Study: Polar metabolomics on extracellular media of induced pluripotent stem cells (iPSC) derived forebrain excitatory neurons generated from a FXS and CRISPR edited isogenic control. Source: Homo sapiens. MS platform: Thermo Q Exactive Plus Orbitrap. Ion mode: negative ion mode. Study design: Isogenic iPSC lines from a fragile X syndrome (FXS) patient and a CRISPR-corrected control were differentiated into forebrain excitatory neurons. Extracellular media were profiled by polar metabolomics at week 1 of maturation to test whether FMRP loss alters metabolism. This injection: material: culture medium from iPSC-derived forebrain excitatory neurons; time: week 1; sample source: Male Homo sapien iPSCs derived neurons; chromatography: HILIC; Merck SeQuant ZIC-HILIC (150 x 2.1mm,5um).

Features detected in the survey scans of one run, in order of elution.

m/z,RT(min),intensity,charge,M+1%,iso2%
170.071,6.05,4.4e4,-,-,-
215.023,6.05,4.3e4,-,-,-
149.082,6.05,4.1e4,-,-,-
110.071,6.05,3.9e4,-,-,-
280.131,6.05,3.8e4,-,-,-
94.037,6.05,3.6e4,-,-,-
259.095,6.05,3.5e4,-,-,-
153.066,6.05,3.4e4,-,-,-
254.116,6.05,3.3e4,-,-,-
375.134,6.05,3.2e4,-,-,-
262.085,6.05,3.1e4,-,-,-
265.085,6.05,3.1e4,-,-,-
341.120,6.05,9.9e4,1,9,-
485.146,6.05,3.7e4,-,-,-
79.956,6.07,7.3e4,-,-,-
288.060,6.07,5.3e4,-,-,-
129.018,6.07,5.2e4,-,-,-
115.003,6.07,4.6e4,-,-,-
124.990,6.07,4.4e4,-,-,-
451.137,6.07,4.2e4,-,-,-
167.107,6.07,4.1e4,-,-,-
363.103,6.07,3.7e4,-,-,-
234.135,6.08,1.1e5,-,-,-
538.206,6.08,7.6e4,-,-,-
504.198,6.08,3.1e4,1,30,-
144.045,6.10,1.9e5,-,-,-
116.034,6.10,6.0e4,-,-,-
233.057,6.10,4.2e4,-,-,-
392.127,6.10,3.6e4,-,-,-
93.045,6.12,2.0e5,-,-,-
117.020,6.12,1.2e5,-,-,-
174.055,6.12,6.1e4,-,-,-
182.056,6.12,5.2e4,-,-,-
331.029,6.12,4.5e4,-,-,-
84.019,6.12,4.1e4,-,-,-
102.018,6.12,4.0e4,-,-,-
192.066,6.12,3.8e4,-,-,-
265.057,6.14,9.0e4,-,-,-
299.066,6.14,6.0e4,-,-,-
77.968,6.17,3.8e4,-,-,-
79.956,6.19,6.4e4,-,-,-
300.107,6.19,3.3e4,-,-,-
365.038,6.19,3.1e4,-,-,-
194.905,6.22,6.8e4,-,-,-
90.932,6.22,3.4e4,-,-,-
166.017,6.22,3.1e4,-,-,-
263.077,6.24,1.0e5,-,-,-
94.971,6.24,4.3e4,-,-,-
175.024,6.24,4.0e4,-,-,-
168.049,6.26,5.0e4,-,-,-
312.012,6.26,3.6e4,-,-,-
160.040,6.26,3.6e4,-,-,-
90.970,6.29,2.0e5,-,-,-
116.927,6.29,1.6e5,-,-,-
135.055,6.29,1.6e5,-,-,-
162.959,6.29,1.3e5,-,-,-
176.057,6.29,9.1e4,-,-,-
94.040,6.29,8.8e4,-,-,-
79.029,6.29,7.8e4,-,-,-
282.111,6.29,6.4e4,-,-,-
119.043,6.29,5.8e4,-,-,-
143.070,6.29,5.6e4,-,-,-
243.062,6.29,5.6e4,-,-,-
180.957,6.29,5.4e4,-,-,-
122.054,6.29,4.8e4,-,-,-
121.003,6.29,4.5e4,-,-,-
234.100,6.29,4.4e4,-,-,-
186.067,6.29,4.3e4,-,-,-
168.041,6.29,4.3e4,-,-,-
199.098,6.29,3.8e4,-,-,-
188.046,6.29,3.8e4,-,-,-
131.060,6.29,3.7e4,-,-,-
222.915,6.29,3.6e4,-,-,-
149.071,6.29,3.5e4,-,-,-
99.008,6.29,3.4e4,-,-,-
80.010,6.29,3.1e4,-,-,-
245.079,6.29,3.0e4,-,-,-
138.066,6.31,2.5e5,-,-,-
117.020,6.31,1.6e5,-,-,-
162.078,6.31,1.3e5,-,-,-
76.003,6.31,1.1e5,-,-,-
281.108,6.31,1.0e5,-,-,-
228.932,6.31,9.5e4,-,-,-
115.014,6.31,8.5e4,-,-,-
130.081,6.31,7.8e4,-,-,-
130.082,6.31,6.2e4,-,-,-
144.019,6.31,6.1e4,-,-,-
156.942,6.31,5.8e4,-,-,-
305.032,6.31,5.5e4,-,-,-
187.081,6.31,5.4e4,-,-,-
178.073,6.31,5.2e4,-,-,-
123.030,6.31,5.2e4,-,-,-
84.027,6.31,4.3e4,-,-,-
96.044,6.31,4.2e4,-,-,-
72.992,6.31,4.1e4,-,-,-
141.020,6.31,3.8e4,-,-,-
176.065,6.31,3.7e4,-,-,-
153.066,6.31,3.4e4,-,-,-
201.041,6.31,3.2e4,-,-,-
74.992,6.34,7.6e4,-,-,-
